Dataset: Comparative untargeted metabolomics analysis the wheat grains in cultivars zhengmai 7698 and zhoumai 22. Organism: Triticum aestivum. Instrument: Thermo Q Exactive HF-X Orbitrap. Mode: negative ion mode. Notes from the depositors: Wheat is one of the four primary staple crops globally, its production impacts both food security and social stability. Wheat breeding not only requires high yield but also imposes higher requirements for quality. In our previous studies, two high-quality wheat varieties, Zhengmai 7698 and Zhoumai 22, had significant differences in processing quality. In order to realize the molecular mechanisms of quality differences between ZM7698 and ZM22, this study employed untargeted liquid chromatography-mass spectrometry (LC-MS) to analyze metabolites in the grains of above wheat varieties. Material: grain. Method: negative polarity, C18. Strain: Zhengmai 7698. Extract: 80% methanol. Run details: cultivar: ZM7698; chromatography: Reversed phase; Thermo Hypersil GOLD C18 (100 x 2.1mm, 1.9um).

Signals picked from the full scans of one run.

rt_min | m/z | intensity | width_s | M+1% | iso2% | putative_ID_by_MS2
6.34 | 243.100 | 1.0e7 | 4 | - | - |
6.34 | 221.118 | 8.4e6 | 5 | - | - |
6.37 | 329.234 | 5.2e7 | 7 | 21 | - |
6.37 | 397.221 | 1.1e7 | 8 | 23 | - |
6.38 | 374.245 | 1.3e8 | 4 | 22 | 3 |
6.38 | 307.192 | 3.4e7 | 5 | 20 | - |
6.38 | 357.265 | 3.2e7 | 11 | 23 | 18 |
6.38 | 305.176 | 2.4e7 | 4 | 20 | - |
6.38 | 375.179 | 1.1e7 | 5 | 22 | - |
6.38 | 425.253 | 1.1e7 | 7 | 22 | - |
6.39 | 420.251 | 2.0e7 | 4 | 23 | - |
6.40 | 431.171 | 1.6e7 | 4 | 26 | - |
6.41 | 112.984 | 3.8e7 | 10 | - | - |
6.41 | 355.249 | 1.7e7 | 11 | 21 | - |
6.42 | 193.086 | 3.4e7 | 4 | 11 | - |
6.42 | 207.102 | 2.8e7 | 4 | 14 | - | C12H15O3-
6.44 | 318.980 | 2.4e7 | 4 | 8 | - |
6.44 | 287.223 | 1.7e7 | 5 | 16 | - |
6.44 | 362.970 | 9.3e6 | 4 | - | - |
6.46 | 545.334 | 9.7e6 | 7 | 32 | - |
6.47 | 239.129 | 1.1e7 | 4 | 14 | - |
6.48 | 261.111 | 8.7e6 | 5 | 14 | - |
6.51 | 223.028 | 1.1e7 | 12 | - | - |
6.56 | 112.985 | 4.2e7 | 8 | - | - |
6.61 | 309.171 | 1.6e7 | 5 | 18 | - |
6.63 | 313.239 | 2.0e7 | 5 | 20 | - |
6.65 | 309.207 | 5.7e7 | 5 | 20 | - |
6.65 | 377.195 | 1.6e7 | 5 | 21 | - |
6.66 | 293.176 | 1.1e7 | 4 | 21 | - |
6.66 | 236.105 | 8.5e6 | 4 | 12 | - |
6.67 | 112.984 | 4.2e7 | 9 | - | - |
6.68 | 311.223 | 3.3e7 | 5 | 20 | - |
6.68 | 379.211 | 9.4e6 | 5 | 24 | - |
6.71 | 307.192 | 4.0e7 | 5 | 20 | - |
6.75 | 368.977 | 1.9e7 | 4 | 8 | - |
6.76 | 112.984 | 4.2e7 | 3 | - | - |
6.78 | 263.165 | 1.7e7 | 4 | 15 | - |
6.80 | 112.984 | 4.3e7 | 6 | - | - |
6.86 | 285.126 | 1.4e7 | 4 | 15 | 17 |
6.90 | 112.984 | 4.3e7 | 3 | - | - |
6.92 | 313.239 | 1.4e8 | 4 | 20 | 2 |
6.92 | 381.226 | 3.7e7 | 4 | 21 | 3 |
6.94 | 194.082 | 3.1e7 | 4 | 11 | - | C10H12NO3-
6.98 | 112.984 | 4.3e7 | 7 | - | - |
7.05 | 311.223 | 2.2e7 | 8 | 19 | - |
7.07 | 112.984 | 4.3e7 | 5 | - | - |
7.08 | 418.974 | 1.6e7 | 5 | 8 | - |
7.12 | 491.267 | 1.6e7 | 4 | 35 | 6 |
7.14 | 112.984 | 4.2e7 | 7 | - | - |
7.20 | 266.104 | 1.2e7 | 4 | 14 | - |
7.22 | 313.239 | 4.8e7 | 4 | 20 | 2 |
7.22 | 381.226 | 1.1e7 | 5 | 21 | - |
7.26 | 112.984 | 4.3e7 | 7 | - | - |
7.27 | 233.155 | 1.6e7 | 4 | 15 | - |
7.36 | 243.197 | 1.9e7 | 4 | 15 | - |
7.42 | 110.975 | 1.1e7 | 112 | - | - |
7.45 | 112.984 | 4.3e7 | 4 | - | - |
7.48 | 174.955 | 4.4e7 | 189 | - | - |
7.49 | 243.197 | 1.9e7 | 4 | 16 | - |
7.53 | 347.223 | 1.4e7 | 4 | 24 | 3 |
7.57 | 293.213 | 3.6e7 | 5 | 20 | 2 |
7.57 | 361.200 | 1.4e7 | 5 | 22 | 3 |
7.61 | 295.228 | 8.6e6 | 4 | 20 | - |
7.62 | 221.154 | 9.3e6 | 4 | 15 | - |
7.65 | 112.984 | 4.4e7 | 3 | - | - |
7.71 | 165.040 | 1.2e7 | 2 | 5 | 8 |
7.75 | 112.984 | 4.6e7 | 8 | - | - |
7.88 | 250.145 | 1.3e7 | 4 | 15 | - |
7.90 | 295.228 | 1.3e8 | 5 | 20 | 2 |
7.90 | 293.212 | 3.9e7 | 11 | 20 | 2 |
7.91 | 363.216 | 4.2e7 | 5 | 20 | 3 |
7.91 | 431.203 | 9.3e6 | 5 | 23 | - |
7.92 | 110.975 | 1.2e7 | 30 | - | - |
7.94 | 112.984 | 4.5e7 | 12 | - | - |
7.94 | 271.228 | 2.5e7 | 5 | 19 | 2 |
7.95 | 265.148 | 4.4e8 | 5 | 13 | 4 |
7.95 | 333.135 | 4.7e7 | 5 | 15 | 4 |
7.96 | 714.553 | 9.8e6 | 29 | 46 | 12 | C40H77NO9 [M-H]-
8.02 | 269.212 | 1.4e7 | 4 | 17 | - |
8.07 | 619.422 | 9.7e6 | 21 | - | - |
8.08 | 242.943 | 1.1e7 | 185 | - | - |
8.09 | 112.984 | 4.9e7 | 10 | - | - |
8.10 | 310.931 | 1.0e7 | 156 | - | - |
8.12 | 311.223 | 1.0e7 | 5 | 18 | - |
8.18 | 271.228 | 6.2e7 | 4 | 17 | 2 |
8.18 | 339.215 | 1.9e7 | 4 | 19 | 2 |
8.21 | 112.984 | 5.3e7 | 8 | - | - |
8.21 | 311.202 | 1.7e7 | 5 | 23 | 2 |
8.27 | 112.984 | 5.1e7 | 2 | - | - |
8.31 | 112.984 | 5.3e7 | 18 | - | - |
8.32 | 375.327 | 8.9e7 | 17 | 26 | - |
8.32 | 378.919 | 1.2e7 | 151 | - | - |
8.33 | 421.333 | 1.3e7 | 18 | 29 | - |
8.35 | 297.243 | 2.7e8 | 5 | 20 | 2 |
8.35 | 365.231 | 7.5e7 | 5 | 21 | 3 |
8.35 | 433.218 | 1.7e7 | 5 | 22 | 4 |
8.35 | 501.206 | 1.1e7 | 5 | 24 | 4 |
8.38 | 309.174 | 6.2e7 | 5 | 16 | 2 |
8.46 | 311.169 | 1.8e7 | 9 | 19 | 4 |
8.46 | 562.315 | 1.1e7 | 5 | 30 | 7 |
8.48 | 736.493 | 3.0e7 | 32 | 47 | - |
8.48 | 223.028 | 1.3e7 | 5 | - | - |
8.49 | 474.263 | 3.0e7 | 5 | 26 | 4 |
8.49 | 279.164 | 2.0e7 | 5 | 14 | 5 |
8.52 | 441.301 | 1.4e7 | 4 | 31 | 4 |
8.54 | 723.382 | 4.3e7 | 5 | 39 | 9 |
8.54 | 677.376 | 3.4e7 | 5 | 35 | 9 |
8.54 | 559.313 | 1.4e7 | 4 | 29 | 7 |
8.54 | 791.369 | 9.4e6 | 5 | 36 | 11 |
8.54 | 277.217 | 8.7e6 | 6 | 18 | - |
8.60 | 353.200 | 3.5e7 | 5 | 16 | 4 |
8.61 | 112.984 | 5.0e7 | 13 | - | - |
8.66 | 512.299 | 1.2e7 | 5 | 28 | 6 |
8.68 | 562.315 | 7.3e7 | 5 | 31 | 6 |
8.68 | 502.294 | 3.6e7 | 5 | 28 | 5 |
8.68 | 630.303 | 1.0e7 | 5 | 34 | 6 |
8.69 | 505.257 | 1.5e7 | 5 | 26 | 6 |
8.71 | 723.382 | 1.6e8 | 5 | 39 | 10 |
8.71 | 677.376 | 1.3e8 | 5 | 36 | 10 |
8.71 | 791.369 | 3.8e7 | 5 | 35 | 11 |
8.71 | 397.135 | 2.1e7 | 5 | 17 | 4 |
8.71 | 859.356 | 1.2e7 | 5 | 42 | 12 |
8.73 | 397.226 | 1.8e7 | 5 | 21 | 3 |
8.74 | 393.276 | 1.4e7 | 5 | 26 | 4 |
8.74 | 269.212 | 8.9e6 | 4 | 18 | - |
8.79 | 476.278 | 7.9e7 | 5 | 26 | 5 |
8.79 | 544.266 | 2.1e7 | 5 | 27 | 6 |
8.79 | 649.345 | 9.0e6 | 6 | 35 | 12 |
8.80 | 828.575 | 5.6e7 | 46 | 46 | 13 |
8.80 | 603.339 | 9.0e6 | 5 | 32 | 9 |
8.83 | 656.886 | 1.1e7 | 77 | - | - |
8.85 | 112.984 | 5.0e7 | 5 | - | - |
8.85 | 344.281 | 9.2e6 | 5 | 21 | - |
8.86 | 316.948 | 5.3e7 | 154 | - | - |
8.86 | 561.328 | 5.2e7 | 4 | 29 | 6 |
8.86 | 384.936 | 3.4e7 | 147 | - | - |
8.86 | 452.923 | 2.6e7 | 130 | - | - |
8.86 | 520.910 | 2.3e7 | 101 | 10 | 4 |
8.86 | 768.555 | 1.0e7 | 46 | 49 | - |
8.87 | 588.898 | 1.8e7 | 93 | 12 | 5 |
8.91 | 529.303 | 9.2e6 | 5 | 28 | 7 |
8.97 | 595.289 | 3.3e7 | 5 | 30 | - |
8.98 | 564.331 | 2.1e8 | 6 | 30 | 6 |
8.98 | 504.310 | 7.7e7 | 6 | 27 | 5 |
8.98 | 632.318 | 2.9e7 | 6 | 28 | 6 | C28H52NNaO11P-
8.98 | 700.306 | 1.3e7 | 6 | 32 | 8 |
8.99 | 476.278 | 4.7e8 | 8 | 25 | 5 |
8.99 | 995.611 | 1.1e7 | 4 | 50 | 16 |
9.00 | 544.266 | 9.4e7 | 7 | 27 | 5 |
9.00 | 612.253 | 2.7e7 | 7 | 27 | 6 |
9.00 | 680.241 | 2.0e7 | 7 | 30 | 7 |
9.00 | 748.228 | 1.1e7 | 8 | 29 | 9 |
9.01 | 826.561 | 1.1e8 | 35 | 50 | - |
9.02 | 520.268 | 4.3e7 | 5 | 28 | 5 |
9.02 | 325.184 | 2.1e7 | 8 | 20 | 5 |
9.02 | 542.250 | 1.1e7 | 5 | 24 | - | C24H42NNaO9P-
9.03 | 561.328 | 2.2e8 | 5 | 30 | 7 |
9.03 | 279.233 | 1.3e8 | 6 | 20 | 2 |
9.03 | 515.322 | 3.9e7 | 5 | 28 | 5 |
9.03 | 629.316 | 9.3e6 | 5 | 30 | 7 |
9.04 | 490.294 | 1.9e7 | 5 | 25 | 5 |
9.05 | 699.381 | 2.4e7 | 5 | 34 | 11 |
9.05 | 653.376 | 2.0e7 | 5 | 33 | 8 |
9.05 | 435.211 | 1.1e7 | 6 | 32 | 5 |
9.06 | 766.540 | 2.4e7 | 31 | 48 | - |
9.09 | 293.179 | 9.9e7 | 5 | 15 | 4 |
9.09 | 507.273 | 6.3e7 | 5 | 26 | 5 |
9.09 | 894.549 | 1.4e7 | 24 | - | - |
9.09 | 575.260 | 9.8e6 | 5 | 29 | - |
9.09 | 361.167 | 9.3e6 | 6 | 15 | - |
9.11 | 579.285 | 1.0e7 | 5 | 32 | 6 |
9.12 | 452.278 | 1.7e7 | 5 | 22 | 4 |
9.14 | 526.315 | 1.4e7 | 5 | 25 | 5 |
9.15 | 271.228 | 1.2e7 | 4 | 18 | - |
9.20 | 368.281 | 1.8e7 | 6 | 25 | 4 |
9.21 | 564.331 | 1.0e9 | 6 | 29 | 7 |
9.21 | 504.310 | 5.1e8 | 6 | 27 | 5 |
9.21 | 632.318 | 9.1e7 | 8 | 31 | 7 | C28H52NNaO11P-
9.21 | 1083.663 | 5.4e7 | 5 | 59 | 21 |
9.21 | 1345.892 | 1.1e7 | 6 | 74 | 61 |
9.21 | 554.302 | 1.0e7 | 6 | 29 | 34 |
9.22 | 279.233 | 5.0e7 | 6 | 21 | 2 |
9.22 | 1151.650 | 1.8e7 | 5 | 62 | 23 |
9.22 | 1219.637 | 1.4e7 | 5 | 58 | 23 |
9.22 | 1287.624 | 8.6e6 | 6 | 54 | 21 |
9.23 | 223.028 | 2.1e7 | 6 | - | - |
9.23 | 110.975 | 1.7e7 | 11 | - | - |
9.24 | 700.306 | 3.5e7 | 8 | 32 | - |
9.24 | 768.294 | 1.7e7 | 9 | - | - |
9.24 | 239.059 | 8.6e6 | 7 | - | - |
9.25 | 595.289 | 7.3e7 | 5 | 31 | 6 |
9.25 | 770.616 | 2.1e7 | 15 | 50 | 13 |
9.25 | 836.281 | 1.2e7 | 9 | 35 | 11 |
9.25 | 816.621 | 9.2e6 | 15 | 51 | 14 |
9.29 | 112.985 | 4.6e7 | 5 | - | - |
9.33 | 520.266 | 2.2e7 | 5 | 25 | 6 |
9.34 | 452.279 | 1.5e8 | 5 | 22 | 4 |
9.34 | 399.275 | 1.5e7 | 5 | 23 | 3 |
9.36 | 507.273 | 2.3e8 | 5 | 27 | 5 |
9.37 | 714.509 | 3.7e7 | 27 | 42 | 14 |
